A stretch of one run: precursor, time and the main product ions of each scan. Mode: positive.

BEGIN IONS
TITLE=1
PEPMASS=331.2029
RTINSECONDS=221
105.035 11
139.049 5
147.080 5
149.060 100
150.063 13
156.108 6
162.021 11
184.151 5
271.144 5
279.195 7
293.211 5
295.188 5
297.204 10
311.224 12
312.223 6
315.122 11
315.217 7
329.212 14
END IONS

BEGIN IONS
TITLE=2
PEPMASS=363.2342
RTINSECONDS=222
91.053 26
105.034 29
155.106 86
162.022 26
163.072 100
164.078 37
167.143 61
173.117 28
193.119 31
195.101 84
201.094 51
201.118 28
210.102 29
229.072 39
270.153 50
277.104 27
344.225 27
345.231 33
END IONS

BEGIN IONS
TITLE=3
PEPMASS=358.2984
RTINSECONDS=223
95.085 18
105.033 20
109.101 11
125.000 22
151.148 30
161.132 14
162.022 18
163.074 32
179.050 11
179.144 29
184.073 100
197.154 32
258.114 12
279.231 9
299.184 32
353.268 25
354.267 9
356.242 24
END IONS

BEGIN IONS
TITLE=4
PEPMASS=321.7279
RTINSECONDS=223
116.018 16
119.086 8
144.014 9
144.101 15
147.117 8
149.095 11
162.024 18
162.114 11
163.025 8
171.122 7
175.112 8
207.139 7
224.169 17
233.173 100
270.177 27
292.153 7
313.180 17
313.681 8
END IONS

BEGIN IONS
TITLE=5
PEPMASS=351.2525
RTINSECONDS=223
142.078 11
147.120 13
157.094 14
163.113 12
173.138 14
176.072 12
190.126 11
211.133 20
249.077 12
265.833 14
274.865 13
313.152 11
313.184 11
315.072 12
315.196 19
333.206 18
349.161 30
349.197 100
END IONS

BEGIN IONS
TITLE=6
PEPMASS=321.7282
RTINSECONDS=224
103.041 16
105.069 21
131.086 16
144.013 19
144.103 18
162.021 48
162.108 13
179.053 18
224.167 29
233.173 100
270.180 17
281.156 18
305.119 14
312.181 13
312.690 37
313.182 16
319.107 15
320.188 16
END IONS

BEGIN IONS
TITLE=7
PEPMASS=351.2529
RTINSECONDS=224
105.066 15
119.977 13
121.064 20
139.096 16
147.118 23
153.090 13
162.018 29
181.126 15
193.125 19
194.125 15
211.132 42
212.145 21
232.130 15
242.104 13
289.173 14
332.221 15
349.163 38
349.200 100
END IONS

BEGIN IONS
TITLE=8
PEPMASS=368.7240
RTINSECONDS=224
97.065 17
104.107 48
116.016 19
123.041 14
155.012 17
184.073 100
248.206 12
258.113 20
277.180 15
280.164 32
317.173 17
323.098 12
331.229 15
335.183 19
353.217 15
360.187 27
366.139 44
367.206 51
END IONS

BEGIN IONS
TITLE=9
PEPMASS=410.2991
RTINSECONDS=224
107.052 45
125.060 45
129.074 48
144.096 45
185.130 43
211.134 43
223.179 47
231.140 100
233.192 43
238.062 57
249.105 47
268.093 47
272.867 45
273.182 58
277.110 47
331.193 47
352.162 55
408.214 47
END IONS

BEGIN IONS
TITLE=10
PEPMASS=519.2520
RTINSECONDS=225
92.060 28
233.179 30
234.910 26
245.188 27
265.087 26
275.138 30
337.107 28
357.692 100
358.686 53
402.176 65
428.248 27
433.998 28
460.237 28
485.291 31
498.260 34
499.275 30
516.277 88
517.276 66
END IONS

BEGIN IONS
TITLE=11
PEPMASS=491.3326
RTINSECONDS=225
121.103 15
135.117 23
145.100 15
178.016 20
179.047 27
195.044 55
195.136 30
213.148 14
253.221 24
259.196 16
277.216 49
295.227 49
296.229 21
313.238 100
314.239 23
315.241 14
474.253 32
489.262 27
END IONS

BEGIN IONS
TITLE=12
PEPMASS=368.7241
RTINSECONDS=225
95.085 30
104.105 47
147.114 46
162.018 47
165.095 30
184.073 69
201.143 30
202.108 30
243.774 36
267.163 31
280.165 41
300.166 31
337.197 41
353.194 35
360.148 31
366.136 100
367.153 77
367.209 69
END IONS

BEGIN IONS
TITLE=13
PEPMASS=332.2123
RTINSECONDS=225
105.035 27
105.070 13
127.109 12
139.047 13
145.097 10
149.059 100
150.059 14
162.022 15
162.113 12
269.146 11
279.188 11
295.189 34
297.197 11
313.199 17
315.126 11
315.163 17
316.133 11
330.226 35
END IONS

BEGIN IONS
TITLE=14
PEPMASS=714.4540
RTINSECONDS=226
104.107 54
107.048 16
125.000 20
135.084 16
156.088 18
184.072 100
185.073 14
187.101 15
191.070 13
259.141 15
281.173 13
298.194 12
379.222 13
390.741 13
445.232 13
498.399 13
555.725 12
696.371 20
END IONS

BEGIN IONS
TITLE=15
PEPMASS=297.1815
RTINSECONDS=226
165.069 16
190.076 15
194.070 16
197.058 18
199.075 18
202.076 15
207.078 13
211.073 43
213.088 16
218.072 23
219.078 38
223.076 33
225.092 14
237.090 97
251.109 15
261.129 35
279.137 100
280.141 37
END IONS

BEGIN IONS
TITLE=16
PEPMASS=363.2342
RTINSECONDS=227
105.033 6
116.017 6
130.048 6
144.011 7
162.021 39
163.075 8
164.078 9
167.066 6
167.142 100
168.145 22
215.110 6
243.098 8
270.150 19
308.190 6
345.187 9
346.168 35
347.171 9
361.156 8
END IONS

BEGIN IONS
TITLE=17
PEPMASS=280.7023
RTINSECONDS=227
144.011 21
162.021 52
162.111 21
184.158 12
208.141 13
221.172 58
223.074 12
229.160 55
244.124 22
245.150 15
251.135 59
258.172 21
263.164 22
265.143 12
272.160 100
273.117 12
273.164 23
279.135 63
END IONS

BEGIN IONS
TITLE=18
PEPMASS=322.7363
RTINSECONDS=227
116.015 16
144.099 22
162.020 48
165.085 15
213.113 13
225.176 29
233.166 12
234.180 100
271.184 23
272.183 26
286.206 18
305.202 13
313.696 15
314.190 16
320.180 13
321.097 17
321.125 15
321.168 18
END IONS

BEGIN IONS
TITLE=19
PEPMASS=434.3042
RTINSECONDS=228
93.071 20
119.083 19
122.026 18
241.192 32
245.134 21
249.222 16
251.098 15
253.213 23
259.205 35
260.210 15
277.214 69
278.213 28
295.225 75
313.236 100
314.239 32
399.201 28
415.229 15
432.240 18
END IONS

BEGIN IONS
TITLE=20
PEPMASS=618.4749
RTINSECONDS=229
144.104 28
157.064 27
196.136 27
221.120 30
247.939 26
281.180 25
335.176 35
337.103 28
376.277 27
376.401 30
396.168 26
409.914 28
416.903 25
427.237 41
450.775 26
479.279 39
480.050 26
616.356 100
END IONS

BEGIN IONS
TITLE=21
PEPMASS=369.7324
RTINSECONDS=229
93.071 5
104.105 15
111.082 7
116.016 6
123.078 5
125.000 11
135.122 5
162.021 5
184.074 100
185.078 8
224.119 5
239.140 11
258.106 5
281.176 17
351.222 8
353.179 8
361.179 14
368.210 5
END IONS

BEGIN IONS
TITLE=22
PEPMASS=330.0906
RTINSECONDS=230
105.033 45
116.049 19
121.038 22
139.049 12
141.014 14
144.043 71
149.059 100
149.096 14
162.019 14
187.015 13
209.117 19
219.144 14
233.142 17
273.030 34
275.201 22
284.043 15
295.190 29
305.186 14
END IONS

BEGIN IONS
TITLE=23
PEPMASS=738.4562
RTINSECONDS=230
105.068 16
107.083 13
125.001 20
137.063 17
145.100 23
151.075 19
184.072 100
235.099 14
258.115 14
279.156 16
351.216 15
355.112 16
388.216 19
389.213 16
399.673 12
407.209 12
499.048 13
659.386 12
END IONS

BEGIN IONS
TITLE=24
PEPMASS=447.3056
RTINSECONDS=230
116.016 4
137.096 3
162.022 9
179.048 13
217.050 5
233.190 8
249.074 3
251.201 70
252.204 12
269.211 100
270.215 14
271.217 3
331.117 3
344.224 3
354.208 4
429.242 3
430.226 14
431.231 3
END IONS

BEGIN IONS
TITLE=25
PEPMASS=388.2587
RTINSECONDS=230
99.080 3
117.069 3
122.027 4
133.101 7
135.080 5
151.112 18
152.115 2
165.129 3
231.175 10
249.185 100
250.189 12
267.196 99
268.199 18
269.202 2
342.211 6
343.213 2
370.203 3
371.190 4
END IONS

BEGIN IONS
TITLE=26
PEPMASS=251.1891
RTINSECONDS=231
91.055 15
105.033 18
107.083 17
132.086 21
149.138 16
169.130 18
173.101 15
175.050 18
184.151 18
191.156 20
199.081 19
209.115 21
209.156 17
233.150 39
233.185 15
234.185 16
245.167 21
249.145 100
END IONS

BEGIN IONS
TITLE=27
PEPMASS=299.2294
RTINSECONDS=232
95.089 8
98.076 8
101.071 14
109.102 8
114.054 8
129.066 48
130.050 100
139.047 11
147.075 81
148.078 10
153.127 33
154.135 14
170.153 20
257.246 16
265.178 10
281.191 12
282.170 22
283.165 10
END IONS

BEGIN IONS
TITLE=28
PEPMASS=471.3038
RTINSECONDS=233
119.051 6
133.063 7
162.021 6
179.047 14
233.077 6
235.076 6
261.109 14
275.200 34
276.206 6
293.210 47
309.148 88
310.150 22
357.147 100
358.152 21
359.146 8
378.216 5
453.242 12
454.227 6
END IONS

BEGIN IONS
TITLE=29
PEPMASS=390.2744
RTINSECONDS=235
122.026 5
133.100 4
135.115 8
151.111 3
153.127 5
167.144 3
233.190 11
234.187 3
235.203 3
251.201 100
252.205 17
253.200 4
269.211 69
270.213 14
344.221 4
354.210 4
372.227 3
373.212 7
END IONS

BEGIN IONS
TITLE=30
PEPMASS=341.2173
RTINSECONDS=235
105.034 44
105.070 6
111.084 6
135.077 14
139.077 5
163.076 100
164.079 7
167.104 5
168.115 5
184.072 11
240.122 6
272.161 7
274.094 6
302.112 6
307.181 11
324.211 7
325.194 9
339.112 9
END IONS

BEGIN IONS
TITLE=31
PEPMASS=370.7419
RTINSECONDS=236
99.081 28
104.107 54
105.072 26
162.021 26
173.132 23
184.073 100
185.073 26
273.168 26
277.212 23
282.180 44
320.192 19
337.197 23
351.254 35
353.206 25
353.274 20
361.697 23
368.220 34
369.227 20
END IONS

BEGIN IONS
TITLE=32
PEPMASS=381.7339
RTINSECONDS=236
104.106 96
114.054 59
119.087 43
125.000 42
183.099 77
184.070 100
185.110 44
188.155 44
209.119 72
252.079 53
258.109 86
293.171 94
333.200 44
365.229 54
373.185 61
379.169 53
379.202 99
379.250 76
END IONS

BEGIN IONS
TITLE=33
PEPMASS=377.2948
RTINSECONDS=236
105.069 15
116.012 11
125.094 25
137.135 12
141.089 11
143.103 16
162.022 38
195.112 12
199.130 12
217.142 64
257.197 16
267.194 14
285.208 12
290.163 12
358.166 12
359.243 100
360.245 24
361.241 19
END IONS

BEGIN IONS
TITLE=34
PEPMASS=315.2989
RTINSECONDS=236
105.033 14
105.068 3
126.047 3
140.024 3
147.076 4
149.058 49
150.063 7
150.108 3
153.132 3
157.061 3
175.024 3
179.071 3
212.201 100
213.204 20
246.068 3
263.168 3
269.100 3
274.086 4
END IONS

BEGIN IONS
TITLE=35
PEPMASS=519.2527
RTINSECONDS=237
107.086 4
131.086 3
145.101 3
147.116 4
265.142 3
279.228 7
285.110 3
303.230 9
321.242 19
322.245 4
339.251 26
340.256 9
414.261 4
475.202 4
481.289 4
499.287 5
500.268 11
517.293 100
END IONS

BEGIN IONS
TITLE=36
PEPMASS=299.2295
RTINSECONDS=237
101.069 22
126.134 8
129.066 40
130.049 100
131.053 13
135.116 16
147.076 70
148.084 8
149.055 6
153.126 14
163.077 8
170.153 10
221.148 7
253.185 7
254.177 11
257.247 7
282.169 39
283.174 7
END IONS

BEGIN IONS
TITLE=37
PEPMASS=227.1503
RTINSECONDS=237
104.913 25
109.102 25
127.068 24
135.944 30
139.004 26
149.058 100
151.111 32
153.950 25
173.093 24
178.056 25
178.075 25
202.089 26
203.088 32
208.122 25
209.153 39
218.123 26
222.005 27
225.113 30
END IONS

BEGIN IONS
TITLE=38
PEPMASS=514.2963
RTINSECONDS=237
111.044 10
119.086 9
121.099 10
147.116 12
155.070 15
217.107 15
219.077 25
220.085 12
281.113 41
303.227 14
321.244 12
323.168 15
339.253 39
391.148 10
497.213 100
498.221 19
499.281 11
500.265 12
END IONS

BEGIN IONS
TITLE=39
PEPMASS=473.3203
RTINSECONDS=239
105.033 23
107.084 5
116.015 6
163.075 49
179.048 10
239.129 10
257.190 5
261.110 17
275.200 11
277.219 6
293.211 11
359.163 100
360.167 15
361.166 10
455.259 7
470.309 11
471.252 21
471.316 6
END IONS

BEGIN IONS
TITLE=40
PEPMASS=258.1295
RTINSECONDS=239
105.033 45
106.037 4
107.039 1
117.092 2
118.093 1
149.060 1
160.990 4
163.076 100
164.079 16
165.082 1
179.002 4
197.014 4
215.022 3
238.085 1
239.128 34
240.132 16
241.133 2
END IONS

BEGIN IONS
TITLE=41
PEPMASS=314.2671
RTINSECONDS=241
92.060 4
105.034 24
106.040 7
147.115 4
149.060 100
150.064 14
153.128 15
154.131 6
168.113 4
171.138 11
184.160 4
187.119 4
209.122 4
227.128 4
255.159 53
256.163 6
269.309 4
281.178 5
END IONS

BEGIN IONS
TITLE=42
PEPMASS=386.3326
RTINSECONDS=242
123.117 25
147.115 43
155.071 100
157.050 50
189.164 51
207.171 48
213.111 25
217.106 27
236.080 82
237.079 33
241.140 27
253.154 27
261.135 45
309.203 76
310.210 29
334.212 26
345.153 46
383.259 33
END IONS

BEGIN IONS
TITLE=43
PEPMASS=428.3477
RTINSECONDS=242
133.100 45
145.048 58
145.099 58
147.122 48
163.112 38
225.186 44
227.127 39
236.081 68
245.147 41
249.186 100
275.119 52
295.188 52
310.106 58
369.224 59
377.267 54
389.171 59
393.258 55
413.212 38
END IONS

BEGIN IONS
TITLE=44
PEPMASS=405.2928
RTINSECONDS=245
121.066 15
125.097 13
143.110 13
163.077 16
171.099 22
209.118 12
217.142 96
227.126 48
229.048 13
245.137 66
246.141 20
288.123 13
335.217 16
347.181 15
369.228 34
371.194 13
387.238 100
388.244 22
END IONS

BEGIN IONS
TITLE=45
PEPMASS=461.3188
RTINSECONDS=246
95.085 18
109.101 14
121.099 16
123.115 20
145.062 15
162.021 21
163.024 14
191.179 16
247.206 90
261.108 15
297.187 23
408.221 22
425.244 26
426.233 40
427.232 33
443.254 100
444.253 29
445.260 18
END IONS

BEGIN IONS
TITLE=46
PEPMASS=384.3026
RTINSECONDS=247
93.077 24
105.070 25
123.118 27
142.078 24
164.146 24
169.052 25
171.101 39
193.124 24
195.175 34
205.160 61
223.169 69
224.174 25
309.121 24
309.210 29
323.077 25
325.198 100
331.189 25
382.265 35
END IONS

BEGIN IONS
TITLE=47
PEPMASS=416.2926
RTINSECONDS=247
121.101 19
122.028 41
133.099 21
149.134 30
151.111 22
161.129 33
177.128 33
195.136 77
235.087 22
259.205 30
277.216 80
278.221 32
295.225 61
296.230 37
302.139 100
303.142 22
400.250 48
414.289 33
END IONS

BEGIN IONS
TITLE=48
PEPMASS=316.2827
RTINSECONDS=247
105.034 23
105.072 5
106.043 5
111.114 5
123.043 5
126.096 8
139.113 5
149.059 100
150.064 28
219.096 5
239.153 5
257.179 10
278.220 5
279.193 7
289.157 5
296.227 8
314.200 8
314.233 8
END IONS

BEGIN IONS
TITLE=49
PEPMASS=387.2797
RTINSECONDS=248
105.070 12
125.096 11
143.107 17
171.102 31
189.112 14
195.174 12
227.122 19
233.226 11
245.138 11
277.220 12
293.206 10
337.101 12
351.217 11
354.219 11
369.223 35
372.188 11
384.273 33
385.277 100
END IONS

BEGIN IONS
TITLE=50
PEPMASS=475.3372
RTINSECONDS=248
116.018 7
119.085 6
133.099 6
135.116 4
144.012 5
161.132 12
162.021 23
179.048 100
179.142 21
180.050 11
181.047 4
197.153 8
261.112 9
279.230 11
280.235 6
295.226 6
297.239 8
473.267 7
END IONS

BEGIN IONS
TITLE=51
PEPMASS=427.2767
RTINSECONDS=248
103.076 31
107.085 41
185.029 31
206.159 30
227.066 31
227.156 27
238.102 31
271.154 27
290.860 37
293.231 33
297.228 30
340.942 26
355.271 48
374.194 27
377.275 31
389.242 26
425.211 100
425.250 40
END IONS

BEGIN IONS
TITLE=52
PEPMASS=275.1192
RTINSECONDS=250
107.048 81
111.082 75
115.054 100
117.070 64
125.112 86
129.060 72
131.081 64
135.115 72
149.060 69
150.055 78
171.119 69
194.166 64
217.196 67
232.106 72
235.127 92
245.071 69
248.199 75
255.065 67
END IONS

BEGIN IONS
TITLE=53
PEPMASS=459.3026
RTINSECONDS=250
97.067 15
105.069 33
116.016 17
151.114 19
217.195 37
235.204 57
263.199 100
269.140 15
281.208 20
366.212 28
424.215 50
425.221 29
441.242 62
442.231 34
443.254 25
456.332 20
457.194 17
457.253 18
END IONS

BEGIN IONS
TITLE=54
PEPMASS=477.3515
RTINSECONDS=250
116.017 27
161.132 17
162.021 51
163.073 16
179.048 71
213.111 21
227.125 25
263.236 22
279.229 48
280.239 18
281.251 20
297.242 74
299.258 59
313.219 17
442.260 17
459.284 44
460.274 27
475.283 100
END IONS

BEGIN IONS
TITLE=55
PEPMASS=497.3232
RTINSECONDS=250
103.055 7
105.068 15
129.072 7
145.104 8
169.098 8
179.046 15
205.123 7
261.111 100
262.110 11
283.200 7
301.214 10
319.224 25
320.224 8
337.107 6
383.164 28
385.167 8
461.332 7
495.237 6
END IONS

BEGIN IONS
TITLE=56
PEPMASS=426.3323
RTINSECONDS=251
103.034 86
144.848 57
163.141 60
183.152 60
209.119 60
227.123 62
249.131 60
254.120 67
262.118 83
277.216 62
283.247 93
293.221 64
310.109 64
360.043 67
375.253 100
381.111 60
390.180 64
423.236 69
END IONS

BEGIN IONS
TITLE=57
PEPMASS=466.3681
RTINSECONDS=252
119.085 9
133.097 5
161.098 4
183.113 5
199.150 7
227.142 5
319.244 11
337.251 24
338.249 4
412.285 100
413.288 41
414.285 6
429.244 8
430.294 36
431.298 20
432.301 5
448.306 11
449.311 5
END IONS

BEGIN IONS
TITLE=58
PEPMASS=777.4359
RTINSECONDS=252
105.074 49
169.083 64
181.102 64
235.142 49
263.093 59
298.178 68
307.189 76
381.747 47
435.994 54
453.773 47
475.283 100
476.283 54
517.239 51
543.235 75
555.314 53
617.738 58
654.266 58
723.394 53
END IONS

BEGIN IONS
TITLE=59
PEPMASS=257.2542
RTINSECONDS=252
105.032 19
106.036 11
117.001 7
117.078 7
118.096 14
130.083 7
131.081 7
135.120 7
136.064 7
142.133 10
148.069 7
163.074 100
164.079 11
176.151 7
206.088 8
218.103 7
219.208 8
235.130 10
END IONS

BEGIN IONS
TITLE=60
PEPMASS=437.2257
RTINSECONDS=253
121.103 18
125.098 18
132.052 15
132.091 16
159.118 16
172.111 14
175.113 18
218.179 13
235.132 26
317.134 41
319.228 31
377.156 100
377.217 16
378.161 14
416.239 17
417.236 14
419.277 13
435.264 66
END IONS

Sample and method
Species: Homo sapiens
Acquired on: maXis
Material: skin swab
Title: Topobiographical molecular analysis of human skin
